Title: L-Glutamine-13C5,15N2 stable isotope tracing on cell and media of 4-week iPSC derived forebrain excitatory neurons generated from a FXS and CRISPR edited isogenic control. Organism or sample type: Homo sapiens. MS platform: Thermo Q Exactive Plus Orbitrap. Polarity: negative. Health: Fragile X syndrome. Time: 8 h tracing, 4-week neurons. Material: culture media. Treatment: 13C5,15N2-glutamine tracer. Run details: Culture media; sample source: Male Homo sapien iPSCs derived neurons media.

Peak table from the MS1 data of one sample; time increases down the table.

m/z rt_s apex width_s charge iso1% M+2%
228.089 87 2.2e5 20 - - -
89.013 87 2.1e5 23 - - -
196.062 87 2.1e5 36 - - -
160.062 87 2.1e5 17 - - -
110.024 87 2.1e5 39 - - -
243.100 87 1.9e5 4 - - -
147.030 87 1.9e5 29 - - -
151.050 87 1.8e5 36 - - -
237.089 87 1.8e5 20 - - -
203.093 87 1.8e5 36 - - -
94.029 87 1.8e5 39 - - -
159.030 87 1.8e5 26 - - -
98.035 87 1.8e5 36 - - -
127.050 87 1.7e5 39 - - -
110.043 87 1.7e5 36 - - -
178.062 87 1.7e5 22 - - -
239.105 87 1.6e5 20 - - -
211.073 87 1.6e5 23 - - -
142.040 87 1.6e5 31 - - -
176.057 87 1.6e5 12 - - -
185.046 87 1.6e5 12 - - -
158.035 87 1.6e5 36 - - -
176.082 87 1.5e5 23 - - -
199.073 87 1.5e5 22 - - -
169.051 87 1.5e5 23 - - -
162.030 87 1.5e5 22 - - -
151.062 87 1.5e5 23 - - -
199.062 87 1.4e5 23 - - -
117.045 87 1.4e5 22 - - -
122.071 87 1.4e5 23 - - -
229.084 87 1.3e5 10 - - -
177.041 87 1.3e5 36 - - -
255.100 87 1.3e5 20 - - -
241.084 87 1.3e5 20 - - -
97.003 87 1.2e5 17 - - -
251.105 87 1.2e5 7 - - -
115.029 87 1.2e5 22 - - -
203.057 87 1.2e5 36 - - -
149.035 87 1.2e5 19 - - -
94.040 87 1.2e5 22 - - -
170.046 87 1.2e5 22 - - -
172.051 87 1.2e5 22 - - -
89.023 90 7.7e5 31 - - -
200.057 92 1.7e5 23 - - -
117.020 92 1.5e5 7 - - -
172.070 94 1.2e5 17 - - -
86.023 95 5.0e5 38 - - -
114.019 95 3.7e5 12 - - -
97.039 95 2.9e5 39 - - -
150.030 95 2.7e5 29 - - -
76.003 95 2.6e5 16 - - -
94.003 95 2.1e5 19 - - -
204.089 95 1.8e5 25 - - -
140.046 95 1.7e5 23 - - -
176.046 95 1.6e5 36 - - -
155.036 95 1.5e5 22 - - -
205.073 95 1.4e5 22 - - -
135.019 95 1.3e5 36 - - -
82.040 97 8.0e5 36 - - -
81.045 97 7.6e5 38 - - -
110.035 97 6.6e5 36 - - -
162.066 97 6.1e5 36 - - -
138.066 97 4.7e5 36 - - -
96.055 97 3.6e5 36 - - -
225.089 97 2.9e5 20 - - -
188.057 97 2.3e5 22 - - -
166.061 97 2.1e5 22 - - -
117.019 97 2.1e5 4 - - -
188.094 97 1.4e5 22 - - -
104.024 97 1.4e5 19 - - -
137.046 97 1.4e5 17 - - -
115.050 97 1.3e5 42 - - -
242.105 97 1.2e5 20 - - -
79.029 97 1.2e5 19 - - -
795.519 111 1.3e5 12 1 55 -
797.535 111 1.3e5 9 - - -
475.290 112 1.2e5 13 - - -
136.051 113 4.3e5 7 - - -
834.530 113 2.5e5 9 1 68 -
379.753 113 1.4e5 10 - - -
810.531 114 9.8e5 11 1 55 -
836.546 114 9.0e5 11 1 57 -
883.536 114 8.0e5 10 1 55 -
788.547 114 7.1e5 13 1 45 -
812.546 114 6.6e5 13 1 49 -
421.227 114 6.4e5 8 1 22 6
489.278 114 5.7e5 10 1 34 -
786.531 114 5.5e5 11 1 56 -
760.515 114 5.5e5 13 1 43 -
857.520 114 3.2e5 10 1 73 -
859.535 114 3.1e5 11 1 87 -
417.769 114 2.8e5 8 2 39 -
747.520 114 2.5e5 13 - - -
808.515 114 2.2e5 10 1 53 -
547.284 114 2.1e5 7 1 35 -
365.197 114 2.0e5 7 1 19 -
405.769 114 1.9e5 6 2 53 -
507.370 114 1.8e5 7 - - -
784.515 114 1.7e5 6 - - -
341.270 114 1.7e5 9 - - -
